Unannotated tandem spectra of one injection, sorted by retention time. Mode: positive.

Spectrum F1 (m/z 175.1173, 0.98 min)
masses: [173.0793, 158.1161, 158.9626, 131.0117, 149.0652, 156.0405, 173.1118, 158.0039, 141.0793, 146.1662, 156.1057, 159.0052, 109.0633, 100.9225]
heights: [100, 83, 72, 61, 57, 56, 55, 49, 40, 37, 35, 32, 30, 5]

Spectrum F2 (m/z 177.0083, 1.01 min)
masses: [131.0026, 159.0788, 166.0297, 175.1151, 124.9915, 138.1167, 129.1143, 158.0031, 158.9550, 143.0052, 114.0912, 143.1051, 148.0925, 161.0570, 159.0203]
heights: [100, 98, 63, 58, 54, 53, 52, 47, 46, 44, 43, 42, 30, 19, 18]

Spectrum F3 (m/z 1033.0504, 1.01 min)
masses: [526.5113, 527.0046, 921.9822, 785.6952, 114.1167, 573.0317, 943.9954, 853.3676, 284.8643, 944.9794, 115.0946, 97.0753, 569.0703, 576.5289, 867.1366, 572.5249, 116.0702, 116.0895]
heights: [100, 96, 58, 49, 45, 44, 43, 42, 35, 35, 34, 33, 32, 32, 32, 30, 29, 29]

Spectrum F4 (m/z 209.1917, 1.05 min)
masses: [207.0991, 167.1779, 144.9561, 91.0558, 195.1258, 177.0589, 165.0567, 123.0192, 91.0712]
heights: [100, 98, 96, 85, 83, 79, 77, 26, 19]

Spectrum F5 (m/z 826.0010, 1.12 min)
masses: [693.9452, 404.9641, 246.8870, 245.9061, 623.1147, 254.0330, 634.9888, 577.9775, 470.9008, 744.3937, 777.3279, 427.9193, 335.9005, 780.2046, 171.9459, 266.8690, 320.9025, 581.9340]
heights: [100, 83, 80, 77, 77, 75, 67, 66, 64, 64, 64, 62, 61, 59, 58, 58, 58, 58]

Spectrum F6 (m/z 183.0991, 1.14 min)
masses: [183.0992, 167.0132, 124.0477, 125.0516, 114.1422, 139.0514, 165.0976, 163.0202, 181.0690, 155.0724, 181.0345, 95.9765, 128.9809, 137.1221]
heights: [100, 31, 26, 25, 24, 24, 24, 24, 23, 22, 21, 20, 19, 9]

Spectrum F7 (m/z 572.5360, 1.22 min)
masses: [526.4927, 387.0843, 408.0896, 386.1139, 389.9399, 527.0039, 319.1935, 479.0065, 398.2678, 290.8402, 273.0289, 273.0848, 333.1340]
heights: [100, 56, 56, 47, 40, 40, 38, 37, 31, 28, 27, 19, 10]

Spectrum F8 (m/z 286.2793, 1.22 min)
masses: [202.0807, 135.0050, 142.0429, 267.0445, 225.1371, 110.0777, 155.1443, 286.2799, 112.9948, 243.2327, 226.9533, 149.0141, 269.0287, 269.1429, 226.0069, 229.1140]
heights: [100, 96, 93, 93, 84, 82, 82, 75, 74, 68, 65, 63, 60, 56, 54, 53]

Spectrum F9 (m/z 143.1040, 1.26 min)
masses: [126.0997, 107.0875, 125.0983, 97.0988, 141.0863]
heights: [100, 96, 93, 47, 38]

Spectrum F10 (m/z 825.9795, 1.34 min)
masses: [245.8954, 403.1401, 321.9266, 263.9125, 227.9259, 469.9188, 250.8900, 270.9418, 523.9573, 686.2728, 721.0908, 822.0583, 265.8850, 299.9348, 581.9316, 339.9392, 724.0651, 228.8853]
heights: [100, 67, 63, 61, 53, 52, 51, 51, 51, 51, 51, 51, 49, 49, 49, 48, 48, 47]

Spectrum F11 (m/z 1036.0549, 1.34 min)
masses: [943.9808, 526.5023, 572.5261, 922.0132, 113.1071, 115.0839, 133.0537, 134.0035, 945.9805, 587.8273, 527.5119, 799.9224, 217.1971, 117.1124, 987.0565, 116.1410, 945.9385, 922.9948]
heights: [100, 85, 67, 46, 45, 42, 38, 33, 32, 30, 28, 28, 27, 26, 26, 25, 24, 23]

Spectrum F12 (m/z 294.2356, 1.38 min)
masses: [160.1337, 161.1359, 145.1023, 154.0630, 166.0630, 160.0987, 102.0914, 103.0508, 200.9705, 249.8980, 277.1251, 205.0507, 177.1093, 183.0807, 134.1140, 234.9738, 204.9937, 292.0873]
heights: [100, 23, 14, 13, 11, 11, 10, 10, 10, 10, 10, 9, 9, 8, 8, 7, 7, 7]

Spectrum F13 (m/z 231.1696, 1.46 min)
masses: [191.9862, 213.0814, 133.9412, 211.0094, 114.9495, 187.9733, 117.9927, 229.1090, 143.9467, 185.1653, 190.9645, 229.0102, 205.9979, 209.0569, 208.1342, 213.1279, 175.1470, 196.1529]
heights: [100, 76, 62, 62, 58, 55, 53, 53, 47, 45, 45, 44, 42, 42, 37, 35, 33, 19]

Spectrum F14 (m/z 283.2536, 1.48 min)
masses: [223.0906, 236.0244, 281.1416, 281.1182, 249.2379, 281.1670, 254.1949, 152.0295, 193.1627, 142.0169, 249.1530, 213.1918, 129.0533, 171.1875, 240.0250, 221.1124, 225.0268, 281.2551]
heights: [100, 63, 58, 56, 55, 55, 53, 49, 48, 46, 45, 44, 43, 38, 33, 32, 32, 29]

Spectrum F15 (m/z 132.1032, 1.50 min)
masses: [112.0313, 103.0225, 116.0766, 113.8617, 113.9658, 113.9892]
heights: [100, 62, 53, 43, 25, 17]

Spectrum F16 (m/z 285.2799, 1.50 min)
masses: [285.2802, 282.1200, 105.0278, 218.8926, 283.1503, 225.1044, 112.0281, 124.9137, 269.2410, 224.2423, 265.1553, 225.2567, 159.1407, 177.1093, 189.1264, 265.2525, 266.2095, 131.0048]
heights: [100, 42, 41, 37, 37, 36, 34, 32, 31, 31, 31, 29, 28, 28, 27, 27, 27, 26]

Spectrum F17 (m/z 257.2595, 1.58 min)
masses: [239.1516, 220.2166, 198.8855, 197.0291, 111.1116, 237.2152, 223.0430, 194.1263, 170.8153, 225.1253, 133.0835, 145.1047]
heights: [100, 63, 59, 51, 49, 49, 48, 47, 46, 45, 43, 43]

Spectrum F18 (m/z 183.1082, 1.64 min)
masses: [97.9691, 181.0806, 141.9600, 125.9881, 153.0914, 145.9354, 166.0529, 166.0888, 136.0756, 163.0686, 163.0178, 127.9817, 133.9666, 123.0811]
heights: [100, 81, 80, 53, 51, 49, 48, 47, 44, 42, 40, 38, 34, 31]

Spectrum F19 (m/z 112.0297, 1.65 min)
masses: [99.0183, 84.0102]
heights: [100, 86]

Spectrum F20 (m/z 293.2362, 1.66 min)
masses: [160.1335, 139.0406, 166.0854, 147.1833, 96.0877, 142.1242, 251.0194, 76.0685, 169.0524, 209.0771, 131.0524, 182.0778, 273.2200, 134.0703, 170.0126, 203.0528, 161.1367, 167.0905]
heights: [100, 13, 13, 6, 5, 5, 5, 5, 5, 5, 5, 5, 5, 5, 5, 5, 4, 4]

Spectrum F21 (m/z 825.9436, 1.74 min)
masses: [105.0748, 514.0107, 385.1021, 710.4742, 693.9269, 480.0745, 409.8929, 739.1852, 303.3427, 615.0588, 631.8537, 640.5978, 643.0784, 732.8577, 794.9825, 711.9497, 654.8449, 636.0627]
heights: [100, 73, 72, 62, 58, 57, 55, 53, 52, 47, 45, 45, 43, 43, 43, 40, 37, 28]

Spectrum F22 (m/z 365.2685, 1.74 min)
masses: [106.0501, 319.1475, 160.1267, 217.2088, 290.7726, 347.0909, 363.2507, 277.1749, 161.1378, 303.1278, 177.0775, 307.2126, 302.9442, 304.9635, 308.8438, 185.9271]
heights: [100, 98, 96, 96, 81, 81, 77, 73, 65, 58, 56, 56, 48, 40, 33, 10]

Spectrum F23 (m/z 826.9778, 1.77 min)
masses: [706.5330, 726.8145, 409.2846, 564.9617, 712.9481, 357.9147, 469.9124, 597.1907, 229.9281, 584.9308, 131.8718, 559.9258, 185.9515, 276.9263, 304.9251, 679.1903, 355.1454, 250.9057]
heights: [100, 78, 77, 72, 71, 69, 66, 65, 62, 60, 58, 58, 57, 57, 57, 57, 55, 54]

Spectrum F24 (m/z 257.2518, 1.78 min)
masses: [257.2532, 253.8427, 163.1498, 195.0952, 240.1519, 238.2308, 206.1465, 240.9662, 159.1181, 197.1324, 215.0876, 255.0811, 149.9680, 191.0333, 186.9352, 107.0854, 165.0542, 224.1738]
heights: [100, 45, 45, 42, 40, 39, 39, 39, 36, 36, 36, 36, 36, 36, 34, 33, 33, 33]

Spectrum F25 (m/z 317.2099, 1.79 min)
masses: [216.1288, 182.0669, 185.0922, 191.9779, 144.0829, 250.1529, 311.7427, 119.0826, 212.0658, 227.7816, 282.8793, 102.0894, 116.9918, 241.0342, 149.0603, 315.1815, 222.8795, 253.2533]
heights: [100, 94, 94, 91, 85, 85, 85, 80, 80, 80, 78, 76, 70, 69, 65, 65, 63, 61]

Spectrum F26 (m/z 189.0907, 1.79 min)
masses: [104.0532, 142.9861, 124.9693, 149.9654, 164.9851, 143.9993, 171.0957, 146.0603, 170.0099, 154.9684, 187.0712, 153.0938, 124.0810, 128.9516, 150.0265, 150.1630]
heights: [100, 89, 82, 80, 80, 79, 79, 75, 75, 72, 70, 66, 57, 48, 20, 18]

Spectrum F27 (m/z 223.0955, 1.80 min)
masses: [223.0927, 160.0911, 163.0914, 182.9748, 124.8580, 209.9642, 180.9890, 120.9356, 163.0481, 203.0154, 141.9623, 170.9739, 206.9960, 187.1447, 117.9862, 209.1374]
heights: [100, 42, 40, 40, 38, 35, 35, 31, 29, 26, 22, 18, 17, 14, 10, 6]

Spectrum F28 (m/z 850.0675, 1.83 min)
masses: [807.9871, 447.0277, 540.9888, 393.1218, 706.9403, 809.0265, 810.0173, 260.1819, 754.2975, 791.9719, 793.9388, 699.9573, 519.7701, 249.1153, 627.0902, 752.2165, 847.9694, 565.9744]
heights: [100, 43, 41, 38, 35, 33, 30, 28, 27, 27, 26, 25, 24, 23, 23, 22, 22, 19]

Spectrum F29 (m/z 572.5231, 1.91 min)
masses: [526.5018, 541.0165, 206.9702, 385.9950, 485.0930, 223.1172, 483.0614, 377.0912, 527.0090, 333.1632, 467.3060, 232.0574, 245.1421, 251.0034, 413.2599, 486.2465, 373.1982, 144.8698]
heights: [100, 53, 48, 48, 48, 47, 47, 43, 42, 41, 40, 38, 38, 37, 36, 33, 24, 22]

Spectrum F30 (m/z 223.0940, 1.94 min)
masses: [223.0942, 179.1144, 112.9949, 177.0060, 198.0444, 187.0549, 115.0070, 149.0141, 155.8391, 145.1046, 207.1363, 129.1075, 200.9685, 221.0724, 170.0177, 180.1280, 97.1047, 182.9783]
heights: [100, 25, 21, 20, 20, 18, 18, 17, 17, 17, 16, 16, 16, 16, 15, 15, 15, 15]

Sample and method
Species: Homo sapiens
Mass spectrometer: maXis
Extract: ethanol-water (1:1)
Clinical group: healthy
Method: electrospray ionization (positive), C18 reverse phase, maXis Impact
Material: skin swab
Title: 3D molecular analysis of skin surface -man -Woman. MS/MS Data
